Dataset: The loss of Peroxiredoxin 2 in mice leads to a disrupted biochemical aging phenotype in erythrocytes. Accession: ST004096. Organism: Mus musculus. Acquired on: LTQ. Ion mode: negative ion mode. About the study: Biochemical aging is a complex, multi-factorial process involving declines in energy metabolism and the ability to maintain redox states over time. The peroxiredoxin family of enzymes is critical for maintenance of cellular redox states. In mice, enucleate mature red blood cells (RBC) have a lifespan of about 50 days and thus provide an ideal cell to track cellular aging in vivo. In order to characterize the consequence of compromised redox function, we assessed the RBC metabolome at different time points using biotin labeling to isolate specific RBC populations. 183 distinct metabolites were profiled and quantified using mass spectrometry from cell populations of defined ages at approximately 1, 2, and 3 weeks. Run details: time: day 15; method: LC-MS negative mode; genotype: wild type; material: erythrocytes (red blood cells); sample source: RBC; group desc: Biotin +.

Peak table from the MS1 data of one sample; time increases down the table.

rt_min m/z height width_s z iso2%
5.25 443.1 1.5e4 2 - -
5.25 262.2 1.4e4 2 - -
5.25 289.1 1.2e4 4 - -
5.25 791.9 1.2e4 3 1 -
5.25 761.5 1.1e4 2 - -
5.25 487.2 8.3e3 3 - -
5.25 441.1 5.7e3 3 - -
5.25 467.2 5.6e3 5 - -
5.25 451.3 5.2e3 2 - -
5.25 828.0 4.8e3 3 - -
5.25 512.4 4.1e3 3 - -
5.25 272.3 3.8e3 10 - -
5.25 481.9 3.4e3 3 - -
5.25 822.2 3.3e3 5 - -
5.25 634.6 3.2e3 3 - -
5.25 861.5 2.6e3 5 - -
5.25 686.4 2.1e3 4 - -
5.25 588.6 2.0e3 3 - -
5.26 418.2 9.8e3 3 - -
5.26 770.9 8.5e3 2 - -
5.26 442.7 8.4e3 3 - -
5.26 433.1 7.8e3 3 - -
5.26 480.1 6.2e3 3 - -
5.26 162.2 6.0e3 14 - -
5.26 561.7 4.8e3 2 - -
5.26 142.2 4.3e3 6 - -
5.26 506.2 2.8e3 6 - -
5.26 862.0 2.3e3 4 - -
5.26 774.5 2.1e3 5 - -
5.26 366.4 1.2e4 3 - -
5.26 459.9 5.8e3 2 - -
5.26 160.1 5.1e3 14 - -
5.26 323.4 4.8e3 5 - -
5.26 437.1 4.8e3 3 - -
5.26 434.1 4.5e3 3 - -
5.26 203.1 4.4e3 13 - -
5.26 111.1 4.2e3 2 - -
5.26 539.5 3.8e3 3 - -
5.26 844.1 3.1e3 11 - -
5.26 789.5 2.7e3 3 - -
5.26 110.2 2.6e3 8 - -
5.27 208.2 7.6e3 3 - -
5.27 452.7 6.7e3 3 - -
5.27 731.5 6.7e3 3 - -
5.27 507.0 5.0e3 2 - -
5.27 538.3 2.8e3 3 - -
5.27 527.3 2.4e3 4 - -
5.28 359.7 1.4e4 2 - -
5.28 286.4 1.2e4 2 - -
5.28 314.4 1.2e4 7 - -
5.28 870.4 5.4e3 3 - -
5.28 772.9 5.0e3 3 - -
5.28 778.5 4.9e3 2 - -
5.28 746.4 4.3e3 3 - -
5.28 421.5 4.0e3 3 - -
5.28 821.4 3.7e3 4 - -
5.29 377.4 1.3e4 2 - -
5.29 516.4 1.3e4 3 - -
5.29 361.9 1.3e4 3 - -
5.29 335.1 1.3e4 3 - -
5.29 120.2 1.3e4 5 - -
5.29 478.3 1.1e4 3 - -
5.29 244.2 1.1e4 7 - -
5.29 449.4 1.1e4 3 - -
5.29 744.5 1.0e4 3 - -
5.29 583.7 1.0e4 2 - -
5.29 343.2 1.0e4 4 - -
5.29 435.3 9.7e3 4 - -
5.29 886.3 9.1e3 3 - -
5.29 871.3 8.5e3 2 - -
5.29 432.3 8.1e3 4 - -
5.29 348.4 7.7e3 4 - -
5.29 130.2 7.3e3 2 - -
5.29 192.3 7.0e3 2 - -
5.29 593.1 6.6e3 2 - -
5.29 140.1 6.4e3 2 - -
5.29 766.5 6.3e3 3 - -
5.29 765.4 6.2e3 3 - -
5.29 524.3 6.0e3 4 - -
5.29 726.4 4.4e3 5 - -
5.29 553.1 2.7e3 4 - -
5.29 407.1 1.5e4 4 - -
5.29 389.3 1.4e4 2 - -
5.29 531.2 1.3e4 2 - -
5.29 431.2 1.3e4 5 - -
5.29 549.5 1.2e4 3 - -
5.29 307.2 1.2e4 3 - -
5.29 583.0 1.2e4 5 - -
5.29 546.6 1.1e4 3 - -
5.29 497.2 9.1e3 2 - -
5.29 523.4 8.9e3 2 - -
5.29 350.2 7.4e3 7 - -
5.29 490.3 7.3e3 2 - -
5.29 522.5 6.8e3 6 - -
5.29 246.0 6.4e3 3 - -
5.29 628.1 4.6e3 3 - -
5.29 788.6 3.4e3 4 - -
5.29 495.3 3.3e3 7 - -
5.29 750.4 3.0e3 5 - -
5.30 448.8 1.5e4 2 - -
